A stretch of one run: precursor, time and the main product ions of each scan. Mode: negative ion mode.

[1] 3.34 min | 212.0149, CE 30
148.112 : 1000, 146.096 : 474, 141.000 : 328, 92.049 : 320
136.042 : 225, 156.011 : 200, 134.027 : 49

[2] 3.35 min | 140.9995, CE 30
84.558 : 1000, 115.381 : 976, 78.492 : 922

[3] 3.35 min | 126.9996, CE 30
73.048 : 1000, 85.270 : 968

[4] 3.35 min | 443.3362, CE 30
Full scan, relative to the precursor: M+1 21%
92.069 : 1000, 85.086 : 977, 145.975 : 976, 312.192 : 884
323.710 : 874, 84.098 : 851

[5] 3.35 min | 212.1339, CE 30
148.111 : 1000, 146.096 : 547, 141.000 : 368, 92.049 : 312
156.011 : 260, 136.042 : 241, 212.135 : 73

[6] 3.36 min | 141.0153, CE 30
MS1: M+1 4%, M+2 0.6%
82.209 : 1000, 74.262 : 949

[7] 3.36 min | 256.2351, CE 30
256.235 : 1000, 184.042 : 83, 155.945 : 13, 250.814 : 12
173.955 : 12

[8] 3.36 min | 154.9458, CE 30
154.946 : 1000, 72.991 : 13

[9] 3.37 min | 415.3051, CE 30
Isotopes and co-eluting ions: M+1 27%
314.872 : 1000, 378.866 : 300, 409.811 : 135, 219.886 : 119
115.091 : 118, 104.023 : 115

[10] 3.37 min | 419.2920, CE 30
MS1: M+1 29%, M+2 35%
358.892 : 1000, 294.898 : 377, 254.907 : 280, 276.889 : 264
351.309 : 240, 358.113 : 228, 354.869 : 226, 319.692 : 214
293.218 : 190

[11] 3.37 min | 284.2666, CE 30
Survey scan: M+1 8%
284.266 : 1000, 220.926 : 8, 73.071 : 6

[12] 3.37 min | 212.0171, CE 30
148.112 : 1000, 146.096 : 507, 141.000 : 347, 92.049 : 324
136.042 : 241, 156.011 : 201, 134.027 : 52

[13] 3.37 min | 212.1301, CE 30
148.112 : 1000, 146.096 : 433, 141.000 : 335, 92.049 : 297
136.042 : 220, 156.011 : 194, 134.027 : 53

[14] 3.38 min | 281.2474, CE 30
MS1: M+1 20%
281.247 : 1000, 70.310 : 13

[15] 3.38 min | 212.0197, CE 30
148.112 : 1000, 146.096 : 468, 141.000 : 326, 92.049 : 313
136.042 : 242, 156.011 : 229, 134.026 : 49

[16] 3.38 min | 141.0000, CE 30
108.376 : 1000, 122.962 : 887

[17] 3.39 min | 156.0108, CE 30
156.011 : 1000, 92.049 : 448, 79.980 : 21

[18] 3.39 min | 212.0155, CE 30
148.112 : 1000, 146.096 : 532, 141.000 : 348, 92.049 : 332
136.042 : 241, 156.011 : 234, 212.012 : 71, 134.027 : 67

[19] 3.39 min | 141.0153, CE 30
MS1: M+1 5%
141.019 : 1000, 72.228 : 636, 101.937 : 586, 73.871 : 550
74.473 : 548, 85.927 : 544

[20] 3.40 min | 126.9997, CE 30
74.297 : 1000, 77.738 : 863, 73.386 : 786

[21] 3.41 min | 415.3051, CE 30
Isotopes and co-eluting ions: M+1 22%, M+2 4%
314.872 : 1000, 332.884 : 261, 378.864 : 256, 159.966 : 140
369.251 : 137, 283.207 : 136

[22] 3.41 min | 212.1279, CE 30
148.112 : 1000, 146.096 : 408, 141.000 : 321, 92.049 : 289
136.042 : 230, 156.011 : 221, 134.026 : 55

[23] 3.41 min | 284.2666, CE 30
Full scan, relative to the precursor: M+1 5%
284.266 : 1000, 203.137 : 10, 82.978 : 9

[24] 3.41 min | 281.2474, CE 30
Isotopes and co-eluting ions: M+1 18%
281.247 : 1000, 70.310 : 14

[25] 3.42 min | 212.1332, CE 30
148.111 : 1000, 146.096 : 488, 141.000 : 353, 92.049 : 265
156.011 : 245, 136.042 : 206, 199.014 : 51, 134.026 : 48

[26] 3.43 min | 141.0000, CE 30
101.615 : 1000

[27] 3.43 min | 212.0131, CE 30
148.112 : 1000, 146.096 : 484, 141.000 : 318, 92.049 : 316
136.042 : 249, 156.011 : 238, 212.016 : 64, 134.026 : 58

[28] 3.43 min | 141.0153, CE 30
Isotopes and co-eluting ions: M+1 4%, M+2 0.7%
141.018 : 1000, 95.712 : 781, 78.784 : 729, 86.344 : 706
127.487 : 642

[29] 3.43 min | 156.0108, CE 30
156.011 : 1000, 92.049 : 427, 78.972 : 29

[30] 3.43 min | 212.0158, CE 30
148.112 : 1000, 146.096 : 534, 141.000 : 338, 92.049 : 333
136.042 : 246, 156.011 : 212, 212.014 : 63, 134.027 : 52

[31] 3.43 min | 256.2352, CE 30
256.235 : 1000, 184.042 : 86, 155.945 : 18, 173.956 : 16

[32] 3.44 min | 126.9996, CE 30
76.618 : 1000, 115.260 : 951, 98.829 : 918, 93.944 : 906

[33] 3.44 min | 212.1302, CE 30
148.112 : 1000, 146.096 : 463, 141.000 : 306, 92.049 : 292
136.042 : 231, 156.011 : 214, 134.026 : 54

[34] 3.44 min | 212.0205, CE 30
148.112 : 1000, 146.096 : 441, 141.000 : 290, 92.049 : 276
156.011 : 220, 136.042 : 205

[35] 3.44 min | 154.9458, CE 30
154.946 : 1000, 72.991 : 31

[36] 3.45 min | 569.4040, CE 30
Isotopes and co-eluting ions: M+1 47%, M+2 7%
199.416 : 1000, 272.550 : 536, 115.539 : 472

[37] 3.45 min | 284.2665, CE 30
284.266 : 1000, 104.921 : 9

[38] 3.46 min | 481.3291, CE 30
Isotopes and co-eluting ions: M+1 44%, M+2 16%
391.232 : 1000, 203.139 : 892, 218.084 : 699, 226.905 : 671
176.790 : 658, 254.774 : 644, 319.022 : 644, 73.940 : 592

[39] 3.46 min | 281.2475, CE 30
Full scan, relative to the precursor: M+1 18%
281.247 : 1000, 70.310 : 13

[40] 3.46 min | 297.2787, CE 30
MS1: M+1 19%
297.278 : 1000, 297.151 : 15, 297.359 : 10, 297.338 : 5

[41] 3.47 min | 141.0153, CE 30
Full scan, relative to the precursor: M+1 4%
113.402 : 1000, 76.938 : 790

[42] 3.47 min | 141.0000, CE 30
125.856 : 1000, 86.247 : 876, 81.147 : 774, 122.470 : 764

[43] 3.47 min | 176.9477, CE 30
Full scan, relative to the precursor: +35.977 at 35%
156.941 : 1000, 176.947 : 188, 158.937 : 100, 94.979 : 77

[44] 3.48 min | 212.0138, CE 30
148.112 : 1000, 146.096 : 484, 92.049 : 321, 141.000 : 291
136.042 : 219, 156.011 : 215, 212.012 : 69, 134.027 : 57

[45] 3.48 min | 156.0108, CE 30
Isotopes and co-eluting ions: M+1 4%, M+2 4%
156.011 : 1000, 92.049 : 514, 79.979 : 35

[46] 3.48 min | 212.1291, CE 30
148.112 : 1000, 146.096 : 495, 141.000 : 344, 92.049 : 303
156.011 : 236, 136.042 : 232, 134.026 : 50

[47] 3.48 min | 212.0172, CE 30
148.111 : 1000, 146.096 : 506, 92.049 : 326, 141.000 : 324
136.042 : 232, 156.011 : 209

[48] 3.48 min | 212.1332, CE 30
148.112 : 1000, 146.096 : 492, 92.049 : 333, 141.000 : 303
136.042 : 213, 156.011 : 210, 134.026 : 57

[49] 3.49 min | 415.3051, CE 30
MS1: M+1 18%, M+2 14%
314.872 : 1000, 378.865 : 184, 304.201 : 167, 332.884 : 162
283.761 : 106

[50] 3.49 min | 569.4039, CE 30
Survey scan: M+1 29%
201.293 : 1000, 236.287 : 675, 90.435 : 635, 215.731 : 628
352.267 : 614, 222.346 : 565, 140.590 : 533

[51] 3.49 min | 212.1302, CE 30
148.112 : 1000, 146.096 : 458, 141.000 : 375, 92.049 : 363
156.011 : 245, 136.042 : 235, 134.026 : 56

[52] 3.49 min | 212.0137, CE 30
148.112 : 1000, 146.096 : 474, 141.000 : 327, 92.049 : 284
136.042 : 233, 156.011 : 208, 212.014 : 65, 134.027 : 44

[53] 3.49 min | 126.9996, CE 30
73.576 : 1000, 99.805 : 977

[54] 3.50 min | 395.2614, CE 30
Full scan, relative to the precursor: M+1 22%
297.278 : 1000, 199.457 : 82

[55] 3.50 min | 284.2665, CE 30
284.266 : 1000, 117.091 : 10, 194.183 : 9, 119.968 : 9

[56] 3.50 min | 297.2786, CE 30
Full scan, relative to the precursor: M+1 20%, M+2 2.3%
297.279 : 1000, 297.152 : 7, 297.198 : 7

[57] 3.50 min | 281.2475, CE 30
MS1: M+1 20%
281.247 : 1000, 70.310 : 12

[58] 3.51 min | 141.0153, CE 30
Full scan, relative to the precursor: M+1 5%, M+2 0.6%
141.018 : 1000, 87.119 : 970, 100.317 : 856, 79.428 : 823

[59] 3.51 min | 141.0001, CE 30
97.032 : 1000, 87.579 : 795, 83.546 : 771

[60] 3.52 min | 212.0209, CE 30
148.111 : 1000, 146.096 : 454, 141.000 : 333, 92.049 : 328
156.011 : 236, 136.042 : 231, 134.027 : 53

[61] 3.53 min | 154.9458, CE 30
154.946 : 1000, 72.991 : 33, 114.854 : 8

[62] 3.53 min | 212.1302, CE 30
148.112 : 1000, 146.096 : 463, 141.000 : 323, 92.049 : 267
136.042 : 233, 156.011 : 189, 134.026 : 52

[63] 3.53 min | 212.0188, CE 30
148.111 : 1000, 146.096 : 489, 141.000 : 334, 92.049 : 312
136.042 : 251, 156.011 : 238

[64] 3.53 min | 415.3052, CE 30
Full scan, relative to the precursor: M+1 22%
314.872 : 1000, 332.883 : 225, 378.866 : 211, 203.132 : 200
262.895 : 139, 192.969 : 129, 141.102 : 113

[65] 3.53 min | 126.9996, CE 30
75.948 : 1000, 81.973 : 721, 71.066 : 653

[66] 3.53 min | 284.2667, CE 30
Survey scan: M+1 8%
284.267 : 1000, 201.285 : 29, 147.562 : 15, 83.277 : 15
100.683 : 14, 101.213 : 13, 166.290 : 13, 173.127 : 13

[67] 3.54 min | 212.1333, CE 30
148.112 : 1000, 146.096 : 500, 141.000 : 376, 92.049 : 366
136.042 : 249, 156.011 : 223, 134.027 : 54

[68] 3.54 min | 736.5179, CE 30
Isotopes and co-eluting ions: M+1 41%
736.517 : 1000, 480.279 : 127, 203.124 : 29, 283.029 : 21
310.826 : 21, 203.787 : 21

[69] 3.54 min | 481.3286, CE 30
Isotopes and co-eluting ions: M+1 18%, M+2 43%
199.218 : 1000, 391.232 : 864, 416.020 : 465, 471.950 : 417

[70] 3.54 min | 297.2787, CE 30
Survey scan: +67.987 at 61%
297.279 : 1000, 243.145 : 30

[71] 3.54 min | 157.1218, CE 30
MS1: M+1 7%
157.122 : 1000, 113.925 : 617, 98.937 : 179, 93.052 : 58
75.007 : 52, 96.975 : 48, 127.966 : 30

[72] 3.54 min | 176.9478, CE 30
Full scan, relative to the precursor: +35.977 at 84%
156.941 : 1000, 176.948 : 170, 158.937 : 92, 94.979 : 83

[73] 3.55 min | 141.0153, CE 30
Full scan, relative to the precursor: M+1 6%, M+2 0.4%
120.414 : 1000, 84.122 : 938, 84.299 : 891, 74.116 : 883
122.155 : 727

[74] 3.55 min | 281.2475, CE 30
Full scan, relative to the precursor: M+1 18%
281.247 : 1000, 70.310 : 12

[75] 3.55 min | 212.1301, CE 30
148.111 : 1000, 146.096 : 412, 92.049 : 324, 141.000 : 303
156.011 : 232, 136.042 : 202, 134.026 : 64

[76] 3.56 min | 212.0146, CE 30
148.112 : 1000, 146.096 : 477, 141.000 : 345, 92.049 : 313
136.042 : 241, 156.011 : 203, 212.014 : 72, 134.027 : 54

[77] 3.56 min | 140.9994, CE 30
93.550 : 1000, 76.776 : 952

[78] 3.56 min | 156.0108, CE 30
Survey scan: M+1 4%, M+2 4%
156.011 : 1000, 92.049 : 477, 78.972 : 20

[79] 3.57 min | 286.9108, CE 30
232.923 : 1000, 214.913 : 50

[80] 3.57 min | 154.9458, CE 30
154.946 : 1000, 72.991 : 10, 93.960 : 8, 78.003 : 7

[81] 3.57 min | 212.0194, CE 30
148.112 : 1000, 146.096 : 474, 141.000 : 324, 92.049 : 277
136.042 : 258, 156.011 : 197, 134.027 : 56

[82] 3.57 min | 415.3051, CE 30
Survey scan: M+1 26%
314.871 : 1000, 378.864 : 215, 332.883 : 123, 207.144 : 122
338.360 : 120, 243.743 : 112, 378.691 : 107

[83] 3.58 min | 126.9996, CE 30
73.784 : 1000, 97.941 : 910, 100.131 : 833

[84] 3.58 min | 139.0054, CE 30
96.958 : 1000, 139.006 : 316

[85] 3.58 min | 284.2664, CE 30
284.266 : 1000, 73.068 : 17, 202.075 : 16

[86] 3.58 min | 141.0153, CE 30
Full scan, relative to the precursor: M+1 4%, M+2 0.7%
141.019 : 1000, 86.797 : 924, 94.407 : 911

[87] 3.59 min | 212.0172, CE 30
148.112 : 1000, 146.096 : 466, 141.000 : 316, 92.049 : 299
156.011 : 230, 136.042 : 214, 134.026 : 64, 212.017 : 51

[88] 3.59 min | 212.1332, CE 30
148.112 : 1000, 146.096 : 470, 141.000 : 370, 92.049 : 289
156.011 : 248, 136.042 : 224, 212.136 : 74, 134.026 : 43

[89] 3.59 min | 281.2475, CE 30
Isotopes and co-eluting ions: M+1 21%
281.247 : 1000, 70.310 : 13

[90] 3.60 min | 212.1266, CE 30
148.112 : 1000, 146.096 : 465, 92.049 : 361, 141.000 : 331
136.042 : 224, 156.011 : 223, 212.123 : 88

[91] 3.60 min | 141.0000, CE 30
82.043 : 1000, 136.086 : 948, 74.077 : 942, 129.877 : 936
119.889 : 873, 100.131 : 865, 77.049 : 855, 103.109 : 822
93.014 : 820, 108.027 : 794

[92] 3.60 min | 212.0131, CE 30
148.112 : 1000, 146.096 : 478, 141.000 : 358, 92.049 : 339
156.011 : 263, 136.042 : 239, 134.027 : 66

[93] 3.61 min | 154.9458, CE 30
154.946 : 1000, 72.991 : 16, 106.951 : 8, 123.046 : 8

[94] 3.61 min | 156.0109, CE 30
156.011 : 1000, 92.049 : 428, 79.979 : 17

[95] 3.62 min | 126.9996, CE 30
91.450 : 1000

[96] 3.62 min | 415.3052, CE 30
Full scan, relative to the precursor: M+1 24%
314.872 : 1000, 378.863 : 264, 201.288 : 230, 165.696 : 143
85.304 : 138

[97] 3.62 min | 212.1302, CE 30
148.112 : 1000, 146.096 : 514, 141.000 : 302, 92.049 : 279
156.011 : 228, 136.042 : 216, 197.172 : 79

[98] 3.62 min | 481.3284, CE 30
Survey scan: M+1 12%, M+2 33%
391.234 : 1000, 145.040 : 575, 276.751 : 572, 451.761 : 538
175.163 : 504, 70.960 : 488, 329.901 : 481

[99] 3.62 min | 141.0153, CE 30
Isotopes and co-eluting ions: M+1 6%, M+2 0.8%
120.881 : 1000, 83.054 : 976, 119.052 : 914, 70.099 : 888
120.906 : 877, 107.114 : 846, 114.903 : 812, 95.060 : 811
131.017 : 811, 114.874 : 794

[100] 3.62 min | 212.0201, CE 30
148.112 : 1000, 146.096 : 435, 141.000 : 333, 92.049 : 308
136.042 : 274, 156.011 : 188, 134.027 : 51

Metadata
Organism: Homo sapiens
Mass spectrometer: Thermo Q Exactive Plus Orbitrap
Time: time point 8
Material: jejunum lumen supernatant
Method: CSH, negative mode
Sample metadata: factor: Time point 8
Data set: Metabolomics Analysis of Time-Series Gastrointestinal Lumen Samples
